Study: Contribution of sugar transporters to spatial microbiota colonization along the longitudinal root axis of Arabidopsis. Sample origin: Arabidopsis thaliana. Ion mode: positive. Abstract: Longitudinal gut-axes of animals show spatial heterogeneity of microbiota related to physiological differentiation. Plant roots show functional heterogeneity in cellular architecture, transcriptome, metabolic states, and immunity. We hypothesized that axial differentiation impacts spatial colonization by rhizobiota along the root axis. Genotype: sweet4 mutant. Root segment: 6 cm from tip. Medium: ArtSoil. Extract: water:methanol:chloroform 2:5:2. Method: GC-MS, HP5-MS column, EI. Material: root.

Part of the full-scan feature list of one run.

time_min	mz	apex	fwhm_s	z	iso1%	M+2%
12.74	174.1	6.6e3	2	-	-	-
12.82	277.1	5.2e3	2	-	-	-
12.82	160.0	4.6e3	2	-	-	-
12.82	233.1	3.3e3	2	-	-	-
12.82	307.2	2.4e4	2	1	31	16
12.82	189.1	9.9e3	2	1	22	-
12.82	205.1	6.1e3	2	-	-	-
12.82	191.1	3.9e3	3	1	23	-
12.83	204.1	5.1e3	3	-	-	-
12.83	169.1	2.5e3	2	-	-	-
12.83	187.0	2.6e3	2	-	-	-
12.86	90.1	6.1e3	2	-	-	-
12.86	158.0	6.0e3	2	-	-	-
12.86	146.1	4.1e3	1	-	-	-
12.86	230.1	2.7e3	2	-	-	-
12.86	139.0	2.7e3	2	-	-	-
12.86	157.1	8.2e3	2	-	-	-
12.86	83.1	7.8e3	2	-	-	-
12.86	84.0	7.7e3	2	-	-	-
12.86	229.1	5.4e3	2	-	-	-
12.86	275.1	3.9e3	2	1	24	-
12.86	172.1	2.5e3	2	-	-	-
12.86	243.1	2.8e3	2	-	-	-
12.87	220.1	5.5e3	2	-	-	-
12.89	239.0	2.6e3	2	-	-	-
12.89	166.0	6.5e3	2	-	-	-
12.89	224.1	4.6e3	2	-	-	-
12.89	240.1	2.9e3	2	-	-	-
12.90	85.0	6.6e3	2	-	-	-
12.90	181.0	4.4e3	2	-	-	-
12.90	255.1	3.9e3	2	1	29	-
12.90	188.0	2.5e3	2	-	-	-
12.90	128.1	1.1e4	2	-	-	-
12.90	116.1	9.9e3	2	-	-	-
12.90	109.0	3.8e3	2	-	-	-
12.90	232.1	4.1e3	2	-	-	-
12.90	183.0	3.0e3	2	-	-	-
12.90	165.0	2.9e3	2	-	-	-
12.91	221.1	7.1e3	2	-	-	-
12.91	292.2	1.2e4	2	1	28	8
12.91	129.0	1.1e4	2	-	-	-
12.91	306.1	3.8e3	2	-	-	-
12.91	288.1	3.5e3	1	-	-	-
12.92	145.0	3.0e3	2	-	-	-
12.92	275.1	5.7e3	2	1	30	-
12.95	81.0	2.4e3	3	-	-	-
12.96	231.1	9.0e3	2	-	-	-
12.96	96.0	2.8e3	3	-	-	-
12.96	160.1	2.3e4	2	-	-	-
12.96	189.1	1.2e4	2	-	-	-
12.96	83.1	4.3e3	3	-	-	-
12.96	204.1	4.0e3	4	-	-	-
12.96	143.0	3.9e3	3	-	-	-
12.96	82.1	2.9e3	2	-	-	-
12.96	180.1	2.7e3	2	-	-	-
12.96	97.1	2.1e4	2	1	14	21
12.96	277.1	1.4e4	2	1	28	14
12.96	321.1	9.4e3	2	1	27	17
12.96	161.0	5.3e3	2	-	-	-
12.96	102.0	3.9e3	3	-	-	-
12.96	123.1	3.6e3	2	-	-	-
12.96	137.1	3.3e3	2	-	-	-
12.96	190.0	3.1e3	2	-	-	-
12.96	233.1	2.9e3	3	-	-	-
12.96	274.1	2.8e3	2	-	-	-
12.96	179.1	2.6e3	2	-	-	-
12.96	111.1	2.4e3	3	-	-	-
12.97	84.1	1.4e4	2	-	-	-
12.97	156.1	1.0e4	2	-	-	-
12.97	305.1	3.9e3	3	-	-	-
12.97	157.0	2.8e3	4	-	-	-
12.97	293.1	2.5e3	4	1	32	-
12.97	230.1	3.6e3	2	-	-	-
12.98	245.1	5.1e3	3	-	-	-
12.98	232.1	4.1e3	3	-	-	-
12.99	145.0	5.6e3	2	-	-	-
12.99	219.1	4.8e3	2	-	-	-
12.99	345.1	4.0e3	2	1	33	21
12.99	255.1	3.8e3	1	-	-	-
12.99	309.1	1.5e4	2	1	30	10
12.99	259.1	3.4e3	3	-	-	-
13.01	319.1	5.1e3	3	1	35	-
13.01	307.1	5.0e3	2	-	-	-
13.02	84.1	5.6e3	2	-	-	-
13.02	252.0	2.4e3	2	-	-	-
13.02	113.1	1.7e4	2	-	-	-
13.02	114.1	1.3e4	2	-	-	-
13.02	86.1	7.4e3	2	-	-	-
13.02	98.0	4.7e3	2	-	-	-
13.02	139.0	3.2e3	2	-	-	-
13.02	224.0	2.8e3	2	-	-	-
13.02	112.0	2.5e3	2	-	-	-
13.02	236.0	2.4e3	2	1	16	22
13.02	267.1	4.5e3	2	1	30	17
13.02	272.1	4.3e3	2	-	-	-
13.03	142.1	3.3e3	2	-	-	-
13.03	333.2	2.2e4	1	1	33	15
13.03	129.0	1.6e4	2	-	-	-
13.03	191.1	1.5e4	2	1	21	14
13.03	189.1	1.3e4	2	1	21	-
